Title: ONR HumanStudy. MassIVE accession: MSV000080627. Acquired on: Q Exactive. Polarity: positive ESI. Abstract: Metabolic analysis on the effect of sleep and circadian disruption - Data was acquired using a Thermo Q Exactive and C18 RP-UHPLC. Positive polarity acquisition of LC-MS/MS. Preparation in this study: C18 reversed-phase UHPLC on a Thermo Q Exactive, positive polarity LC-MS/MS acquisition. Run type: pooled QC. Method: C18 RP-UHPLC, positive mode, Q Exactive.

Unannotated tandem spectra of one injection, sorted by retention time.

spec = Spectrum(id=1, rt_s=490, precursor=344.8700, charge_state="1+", mz=[90.081, 98.909, 197.893, 208.886, 215.904, 226.897, 253.883, 264.874, 276.900, 280.870, 281.879, 294.870, 304.854, 309.854, 310.858, 321.862, 322.862, 323.862, 327.869], intensity=[6.3, 5.4, 9.5, 13.6, 6.4, 41.9, 23.4, 6.9, 10.1, 23.9, 12.1, 23.1, 10.8, 54.1, 7.3, 40.0, 100.0, 8.1, 7.6])

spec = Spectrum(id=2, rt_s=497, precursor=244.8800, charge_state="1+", mz=[84.960, 90.948, 100.076, 121.966, 123.964, 128.952, 144.982, 146.962, 146.982, 148.979, 162.828, 170.013, 172.979, 176.972, 194.945, 194.985, 204.928, 204.968, 221.863, 221.909, 221.933, 222.938, 223.863, 226.956], intensity=[12.6, 7.5, 7.1, 82.7, 74.0, 35.8, 55.1, 11.4, 46.6, 13.3, 25.8, 5.6, 9.4, 74.4, 23.5, 28.1, 100.0, 12.3, 81.1, 10.2, 26.8, 29.7, 27.1, 13.1])

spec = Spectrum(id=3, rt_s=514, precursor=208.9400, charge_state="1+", mz=[64.016, 84.960, 102.971, 113.965, 120.082, 120.981, 123.973, 125.988, 141.976, 143.997, 144.962, 151.039, 157.995, 167.965, 167.979, 174.987, 176.983, 184.969, 185.928, 185.974, 185.990, 186.922, 186.938, 186.968, 187.921, 192.104, 203.939, 204.978], intensity=[8.4, 87.4, 17.8, 3.7, 4.9, 4.6, 19.9, 11.7, 4.0, 38.7, 5.6, 19.2, 11.2, 12.0, 23.0, 18.2, 11.4, 100.0, 26.2, 16.7, 16.2, 4.2, 5.2, 42.3, 3.8, 10.5, 86.2, 5.3])

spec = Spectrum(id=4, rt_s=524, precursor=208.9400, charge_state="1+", mz=[84.960, 102.970, 120.982, 123.973, 124.969, 125.986, 143.997, 151.041, 157.994, 167.965, 167.979, 174.985, 176.982, 184.969, 185.928, 185.973, 185.990, 186.937, 186.965, 192.104, 203.938], intensity=[100.0, 19.1, 3.6, 11.0, 4.6, 15.8, 33.9, 8.2, 6.8, 5.9, 14.8, 16.0, 6.2, 66.4, 17.4, 8.9, 13.9, 3.4, 39.1, 7.4, 48.1])

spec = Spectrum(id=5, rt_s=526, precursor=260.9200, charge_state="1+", mz=[57.071, 84.960, 161.879, 196.940, 203.785, 214.924, 215.906, 219.958, 232.935, 237.886, 237.908, 238.916, 244.939, 255.922], intensity=[7.4, 23.8, 4.5, 16.3, 4.8, 8.2, 4.6, 9.4, 8.3, 11.5, 100.0, 8.7, 6.5, 7.7])
